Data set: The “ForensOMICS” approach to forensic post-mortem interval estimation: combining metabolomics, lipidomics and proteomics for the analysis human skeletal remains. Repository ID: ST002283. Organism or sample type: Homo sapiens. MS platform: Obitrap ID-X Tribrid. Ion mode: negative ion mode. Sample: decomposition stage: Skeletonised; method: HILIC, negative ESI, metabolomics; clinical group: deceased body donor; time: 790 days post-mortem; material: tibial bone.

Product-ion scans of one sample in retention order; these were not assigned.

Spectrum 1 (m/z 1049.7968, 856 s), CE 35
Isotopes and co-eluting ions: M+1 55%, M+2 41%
    173.4106[100]
    173.4009[85]
    107.2339[12]
    192.0115[10]
    153.1367[10]
    223.5681[10]
    157.3427[8]
    122.5840[7]
    124.7069[7]
    105.7173[7]
    108.8286[6]
    101.6068[5]

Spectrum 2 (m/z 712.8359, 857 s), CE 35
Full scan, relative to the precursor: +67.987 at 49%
    304.9143[100]
    174.9554[30]
    83.0293[22]
    125.0805[19]
    559.1636[19]
    623.8994[19]
    125.0853[18]
    363.3906[18]
    669.5377[17]
    123.9937[17]
    131.1412[16]
    313.1963[16]
    202.2331[15]
    470.0141[15]

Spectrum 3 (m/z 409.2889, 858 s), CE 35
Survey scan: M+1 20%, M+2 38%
    81.0625[100]
    147.9062[98]
    374.6709[96]
    207.0583[94]

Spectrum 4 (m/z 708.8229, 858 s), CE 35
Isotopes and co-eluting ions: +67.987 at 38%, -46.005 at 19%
    174.9560[100]
    164.9273[82]
    232.9146[81]
    300.9006[59]
    310.9298[55]
    236.2475[46]
    311.0303[44]
    333.7452[44]
    444.7397[43]
    451.0994[42]
    312.1841[40]

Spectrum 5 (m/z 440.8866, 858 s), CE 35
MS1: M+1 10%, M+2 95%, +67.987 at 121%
    174.9551[100]
    304.9125[87]
    146.9605[37]
    388.0579[7]
    238.0231[7]
    70.0613[6]
    82.9833[6]
    252.3177[6]

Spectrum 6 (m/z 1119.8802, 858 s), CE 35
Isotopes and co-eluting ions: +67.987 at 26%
    941.7800[100]
    1055.8688[6]
    1081.4501[5]
    1051.5371[5]
    758.6979[4]
    450.7114[4]
    336.1270[4]
    373.9115[4]
    647.4312[4]
    201.0238[3]
    184.1323[3]

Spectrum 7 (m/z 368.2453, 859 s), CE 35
    324.0914[100]
    296.0976[66]
    156.9980[37]
    135.1154[29]
    137.0870[29]
    266.0939[26]
    175.9874[26]
    162.1230[26]
    76.0494[25]
    123.8799[24]

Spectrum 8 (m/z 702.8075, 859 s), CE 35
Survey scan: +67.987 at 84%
    174.9560[100]
    294.8846[91]
    304.9147[84]
    164.9270[73]
    250.3003[41]
    509.8622[41]

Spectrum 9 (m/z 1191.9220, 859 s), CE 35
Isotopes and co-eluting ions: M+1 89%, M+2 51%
    1013.8179[100]
    1055.8649[75]
    997.7875[33]
    1052.5032[15]
    425.7967[14]
    409.0181[13]
    748.8180[13]
    452.2081[12]
    882.4399[12]
    430.0812[11]
    125.1021[9]
    127.8321[9]
    153.9552[9]

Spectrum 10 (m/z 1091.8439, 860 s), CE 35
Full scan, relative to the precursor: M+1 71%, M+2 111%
    315.7211[100]
    407.3845[95]
    741.0760[84]
    321.0986[81]
    1041.8077[80]
    729.0627[77]
    396.7397[76]
    160.9236[73]
    254.0259[69]
    207.9732[62]

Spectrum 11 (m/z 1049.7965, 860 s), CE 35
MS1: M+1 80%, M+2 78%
    889.0580[100]
    756.0336[99]
    406.9131[97]
    252.1290[94]
    568.1555[92]
    230.9391[90]
    593.5697[89]
    524.1461[87]
    789.1375[85]
    516.8527[82]
    442.4509[79]
    157.9439[65]
    128.9998[55]
    117.0177[50]

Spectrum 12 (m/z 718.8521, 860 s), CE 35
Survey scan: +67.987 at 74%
    174.9563[100]
    242.9441[64]
    378.9183[39]
    310.9310[33]
    568.7962[23]
    457.0169[21]
    292.0875[21]
    90.9992[19]
    141.9034[19]
    229.1148[18]

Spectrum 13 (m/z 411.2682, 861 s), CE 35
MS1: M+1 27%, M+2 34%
    78.9184[100]
    90.0273[45]
    208.1130[44]
    156.1108[43]
    69.9060[43]
    324.7337[43]
    78.9887[41]
    344.2326[41]

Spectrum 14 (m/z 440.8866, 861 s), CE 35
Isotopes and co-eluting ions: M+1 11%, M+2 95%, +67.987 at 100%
    304.9123[100]
    174.9550[98]
    146.9602[43]
    168.9321[7]
    208.1057[6]

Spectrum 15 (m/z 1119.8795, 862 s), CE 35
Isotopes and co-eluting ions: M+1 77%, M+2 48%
    942.7825[100]
    941.7841[10]
    422.0469[7]
    302.1642[7]
    506.4424[6]
    646.5593[5]
    150.1157[5]

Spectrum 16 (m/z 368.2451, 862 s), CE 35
    324.0914[100]
    199.0444[48]
    154.8119[44]
    125.1226[39]
    237.9651[38]
    296.0963[35]
    108.0475[34]
    230.1632[32]
    65.0663[30]

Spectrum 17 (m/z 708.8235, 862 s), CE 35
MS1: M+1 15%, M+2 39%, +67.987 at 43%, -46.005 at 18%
    164.9275[100]
    232.9147[70]
    174.9560[67]
    300.9017[44]
    131.9814[37]
    222.8347[35]

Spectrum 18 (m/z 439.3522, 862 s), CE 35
    166.9232[100]
    174.9545[38]
    234.9106[25]
    192.8491[25]
    111.9063[25]
    135.9313[24]
    169.9738[23]
    178.8059[21]
    175.1926[21]
    184.1273[20]

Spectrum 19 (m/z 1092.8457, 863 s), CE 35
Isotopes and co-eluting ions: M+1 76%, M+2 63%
    856.8636[100]
    1006.7181[83]
    628.0920[77]
    215.8012[69]
    144.0212[63]
    129.0461[49]

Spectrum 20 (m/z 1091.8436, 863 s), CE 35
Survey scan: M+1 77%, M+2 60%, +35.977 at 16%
    348.2617[100]
    1025.9158[100]
    896.7286[97]
    483.1229[96]
    521.8798[92]
    721.6146[87]
    423.8712[87]
    328.7162[84]
    147.8170[78]
    302.1647[78]

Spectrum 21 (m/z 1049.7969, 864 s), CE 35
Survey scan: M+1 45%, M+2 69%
    494.3597[100]
    125.0965[98]
    660.5704[97]
    454.4693[94]
    428.1190[88]
    188.8368[83]

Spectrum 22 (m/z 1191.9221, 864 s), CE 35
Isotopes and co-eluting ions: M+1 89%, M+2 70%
    1013.8192[100]
    1055.8651[79]
    427.4713[12]
    440.0509[12]
    923.7526[12]
    587.0941[11]
    242.2186[9]
    155.0469[9]
    266.2173[9]
    236.0229[9]

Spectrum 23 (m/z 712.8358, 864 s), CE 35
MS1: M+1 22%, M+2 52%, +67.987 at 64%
    304.9145[100]
    174.9565[70]
    440.8918[32]
    111.0749[26]
    319.0211[25]
    166.1461[24]
    406.4781[24]
    352.7127[24]
    112.1001[24]
    234.2095[23]
    267.8761[23]
    98.9665[22]
    313.3718[20]

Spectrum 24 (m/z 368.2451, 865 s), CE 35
    296.0969[100]
    324.0917[100]
    224.0756[47]
    166.7989[44]
    264.2417[37]
    327.9180[36]
    108.9630[36]
    154.9914[36]
    67.0882[34]

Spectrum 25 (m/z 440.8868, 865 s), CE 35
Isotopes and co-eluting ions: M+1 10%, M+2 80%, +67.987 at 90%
    174.9551[100]
    304.9125[91]
    146.9603[37]
    138.0062[7]
    253.0101[6]
    120.0453[6]
    286.0407[6]

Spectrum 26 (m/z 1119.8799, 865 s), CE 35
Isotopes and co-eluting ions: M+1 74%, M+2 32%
    941.7803[100]
    976.6061[5]
    983.8245[5]
    326.2885[4]
    143.9147[4]

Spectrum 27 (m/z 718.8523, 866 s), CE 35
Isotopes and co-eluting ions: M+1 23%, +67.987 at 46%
    174.9563[100]
    242.9435[69]
    378.9182[50]
    92.9759[27]
    310.9315[26]
    528.9988[23]
    286.9098[23]
    175.2002[22]

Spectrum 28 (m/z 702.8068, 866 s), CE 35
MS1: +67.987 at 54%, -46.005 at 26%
    294.8850[100]
    304.9137[94]
    164.9271[69]
    174.9557[69]
    157.9922[51]
    337.1501[44]
    191.2365[44]
    495.3582[42]

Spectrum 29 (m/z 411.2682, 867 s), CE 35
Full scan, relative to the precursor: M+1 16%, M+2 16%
    78.9183[100]
    186.1350[35]
    123.0162[34]
    243.9751[33]
    96.8837[32]
    121.0553[29]

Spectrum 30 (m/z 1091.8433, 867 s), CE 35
    173.4047[100]
    147.3078[48]
    147.3175[32]
    147.3274[23]
    147.2988[20]
    200.0409[16]
    147.3358[15]
    177.0674[15]
    230.3515[14]
    197.4132[14]
    278.3249[13]
    214.6686[13]
    147.2900[12]
    158.6757[11]
    147.2627[11]
    147.3445[11]
    103.7019[8]

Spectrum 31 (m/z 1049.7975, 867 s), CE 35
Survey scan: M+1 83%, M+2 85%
    932.4280[100]
    695.9266[88]
    206.9254[85]
    587.4396[82]
    710.5871[79]
    169.0054[78]
    854.2944[77]
    731.6067[71]
    268.9479[66]
    124.0956[65]

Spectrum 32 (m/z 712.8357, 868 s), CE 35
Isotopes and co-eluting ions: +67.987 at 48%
    304.9144[100]
    174.9562[96]
    440.8888[43]
    280.3301[23]
    540.1882[21]
    134.9095[20]
    125.0227[20]
    562.6938[20]
    243.9866[20]
    563.3661[20]

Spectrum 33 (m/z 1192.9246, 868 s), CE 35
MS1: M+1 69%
    1014.8214[100]
    1056.8669[70]
    998.7908[16]
    541.3313[13]
    488.4798[12]
    890.5762[12]
    737.2423[12]
    381.4072[10]
    572.3776[10]
    302.9702[10]
    385.0768[10]
    129.0965[9]

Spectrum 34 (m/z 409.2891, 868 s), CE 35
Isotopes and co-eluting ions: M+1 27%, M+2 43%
    125.0489[100]
    277.0777[83]
    190.0985[82]
    64.9228[82]

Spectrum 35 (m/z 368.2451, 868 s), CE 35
    324.0920[100]
    296.0970[69]
    224.0761[57]
    199.0446[36]
    64.9200[34]
    77.0496[32]
    118.0172[31]
    130.0487[31]
    155.0951[28]

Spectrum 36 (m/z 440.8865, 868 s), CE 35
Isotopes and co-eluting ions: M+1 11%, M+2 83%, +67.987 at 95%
    174.9551[100]
    304.9124[83]
    146.9604[33]
    356.8852[6]
    109.9234[5]
    180.1590[5]
    184.2320[5]
    386.7752[5]
    77.0677[5]
    76.9662[5]

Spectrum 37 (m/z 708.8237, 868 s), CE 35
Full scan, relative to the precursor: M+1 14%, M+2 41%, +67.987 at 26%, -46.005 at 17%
    164.9275[100]
    174.9560[91]
    300.9023[50]
    368.8907[44]
    232.9140[44]
    443.8005[40]
    202.1554[39]
    643.0394[38]
    612.6788[34]
    158.0624[33]
    260.2667[31]

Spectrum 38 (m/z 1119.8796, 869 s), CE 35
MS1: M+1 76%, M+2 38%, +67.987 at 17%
    941.7800[100]
    1055.8729[10]
    687.4861[8]
    1094.6133[6]
    332.0049[5]
    721.1706[5]
    490.3748[5]
    456.5602[5]
    458.0388[5]
    266.2021[5]
    897.6907[5]
    702.8049[4]
    241.9010[4]
    261.8744[4]
    178.0965[4]
    181.9980[3]
    125.0861[3]

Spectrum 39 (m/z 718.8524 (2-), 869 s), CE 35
    173.4073[100]
    242.9420[21]
    378.9165[21]
    174.9551[20]
    310.9297[13]
    672.3572[11]
    912.5943[10]
    1333.8096[10]
    468.5201[9]
    225.5858[9]
    470.1298[9]
    950.0109[9]
    496.9061[9]
    682.4351[9]
    558.3587[9]
    275.1683[9]
    1319.6176[8]
    267.9132[8]
    178.5724[8]
    200.8856[8]
    227.8025[7]
    203.3838[7]

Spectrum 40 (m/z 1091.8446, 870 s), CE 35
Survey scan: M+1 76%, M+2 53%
    646.0151[100]
    367.6922[97]
    496.8728[92]
    369.7660[92]
    519.9959[86]
    212.9976[77]
    265.8797[75]
    165.8802[70]

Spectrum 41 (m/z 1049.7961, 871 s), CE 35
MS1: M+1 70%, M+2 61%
    928.4617[100]
    206.8859[96]
    384.2132[89]
    547.2602[88]
    525.3130[87]
    368.4452[86]
    290.1651[81]
    390.9697[80]
    231.0187[76]
    260.0165[76]
    197.9825[69]
    212.2305[67]
    125.0576[55]
    106.1016[55]

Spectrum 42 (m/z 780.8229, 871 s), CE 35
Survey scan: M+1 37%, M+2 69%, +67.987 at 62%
    304.9121[100]
    372.8992[68]
    174.9554[60]
    596.7958[51]
    692.0438[50]
    654.4315[49]
    147.9399[37]
    147.9928[34]
    143.1240[33]
    94.0766[22]

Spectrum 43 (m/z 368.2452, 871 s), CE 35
    296.0973[100]
    324.0916[78]
    224.0765[47]
    202.9752[42]
    78.9136[42]
    155.8685[34]

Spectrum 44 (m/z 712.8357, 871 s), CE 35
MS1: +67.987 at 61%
    304.9143[100]
    174.9563[93]
    372.9021[37]
    428.8041[27]
    687.9347[26]
    496.8307[25]
    359.7915[25]
    138.1788[24]
    104.0829[23]
    531.8987[22]
    412.4752[21]
    186.1681[20]

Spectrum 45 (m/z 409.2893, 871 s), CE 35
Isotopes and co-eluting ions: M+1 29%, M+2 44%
    108.0097[100]
    214.0826[80]
    366.7555[79]
    93.1196[79]
    218.2020[74]
    150.1695[72]
    301.9897[67]

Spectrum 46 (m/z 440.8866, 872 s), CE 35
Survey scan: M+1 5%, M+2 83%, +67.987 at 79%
    174.9551[100]
    304.9126[98]
    146.9603[36]
    135.9639[7]
    306.3238[6]
    290.0325[6]
    157.1393[6]

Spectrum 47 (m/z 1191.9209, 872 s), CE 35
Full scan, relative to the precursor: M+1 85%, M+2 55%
    1055.8655[100]
    1013.8182[97]
    997.7899[23]
    519.9184[13]
    275.2581[12]
    537.5462[11]
    169.9654[11]
    965.3527[11]
    164.1973[11]
    477.4393[11]
    553.8541[11]
    1081.1824[10]
    307.0026[10]
    289.6844[10]
    554.1066[10]
    173.8023[10]
    325.7734[10]
    118.0429[8]
    119.1439[8]

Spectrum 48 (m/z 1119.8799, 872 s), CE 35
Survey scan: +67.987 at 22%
    942.7846[100]
    1056.8678[18]
    941.7808[14]
    1005.4946[10]
    664.8065[10]
    506.4622[9]
    780.5806[9]
    1075.2894[9]
    239.8150[8]
    299.6759[7]
    144.1877[5]

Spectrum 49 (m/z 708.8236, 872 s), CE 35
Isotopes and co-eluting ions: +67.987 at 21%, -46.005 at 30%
    174.9564[100]
    164.9267[58]
    368.8892[55]
    434.8724[50]
    232.9139[41]
    224.1365[35]
    668.9514[33]
    242.9434[33]
    310.9297[31]

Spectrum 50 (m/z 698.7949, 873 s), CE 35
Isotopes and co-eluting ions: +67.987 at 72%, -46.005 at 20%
    164.9272[100]
    358.8624[85]
    225.9539[65]
    247.1320[61]
    136.9246[59]
    372.2652[57]
    418.9751[54]
    104.0730[52]
    154.1081[49]

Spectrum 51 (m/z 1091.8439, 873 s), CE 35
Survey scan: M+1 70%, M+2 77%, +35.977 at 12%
    735.7444[100]
    523.1334[97]
    657.5894[87]
    626.8247[82]
    239.8556[80]
    311.6691[77]
    125.0506[68]

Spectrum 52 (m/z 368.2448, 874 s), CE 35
    324.0916[100]
    199.0440[86]
    224.0753[67]
    352.7217[58]
    187.8846[55]
    260.2280[51]
    112.9801[51]
    117.9079[48]
    116.0769[45]

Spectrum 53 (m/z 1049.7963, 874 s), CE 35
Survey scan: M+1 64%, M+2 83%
    811.3794[100]
    502.8770[93]
    334.6906[90]
    305.3570[86]
    362.0148[81]
    287.8416[74]
    246.7684[74]
    225.9057[74]
    194.0267[71]

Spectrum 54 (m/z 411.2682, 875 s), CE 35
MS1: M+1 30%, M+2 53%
    78.9183[100]
    226.0862[52]
    70.8846[39]
    377.4629[38]
    250.0777[33]

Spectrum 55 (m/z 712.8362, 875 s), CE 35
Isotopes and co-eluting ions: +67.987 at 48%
    304.9148[100]
    174.9565[85]
    440.8871[32]
    372.9012[30]
    125.1388[28]
    201.9653[24]
    87.0272[23]
    290.8511[23]
    420.0779[22]
    465.3285[21]

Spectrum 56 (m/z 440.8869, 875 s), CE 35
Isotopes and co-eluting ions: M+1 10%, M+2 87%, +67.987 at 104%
    304.9125[100]
    174.9551[90]
    146.9602[25]
    405.1935[6]
    277.0314[6]
    329.6884[5]
    126.1696[5]
    66.9439[5]
    167.8584[5]

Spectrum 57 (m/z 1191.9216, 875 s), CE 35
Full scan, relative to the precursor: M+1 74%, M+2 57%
    1014.8218[100]
    1056.8680[86]
    1013.8190[21]
    998.7875[17]
    1104.1237[12]
    187.8664[12]
    1031.4503[12]
    395.1753[12]
    1031.3245[11]
    328.2656[10]
    324.9290[10]
    163.1597[9]
    147.1870[8]
    134.8962[8]
    133.9105[8]
    116.9268[7]

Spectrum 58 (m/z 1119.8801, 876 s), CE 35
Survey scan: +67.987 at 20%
    941.7802[100]
    1055.8644[10]
    955.8908[6]
    294.2121[6]
    237.1542[5]
    143.0693[4]

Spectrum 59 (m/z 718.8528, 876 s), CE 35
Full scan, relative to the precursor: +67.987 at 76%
    174.9564[100]
    378.9185[43]
    672.3644[28]
    242.9427[25]
    545.8785[21]
    462.4082[19]
    368.7502[19]
    304.9143[18]
    257.1588[18]
    291.0665[17]
    502.8698[16]
    86.8934[16]
    92.0091[15]

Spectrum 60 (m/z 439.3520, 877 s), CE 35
    166.9234[100]
    174.9549[45]
    378.1789[25]
    199.1103[24]
    186.9836[22]
    234.9101[21]
    169.2005[21]
    402.8041[20]
    313.2081[20]
    399.1784[20]
    108.0214[19]
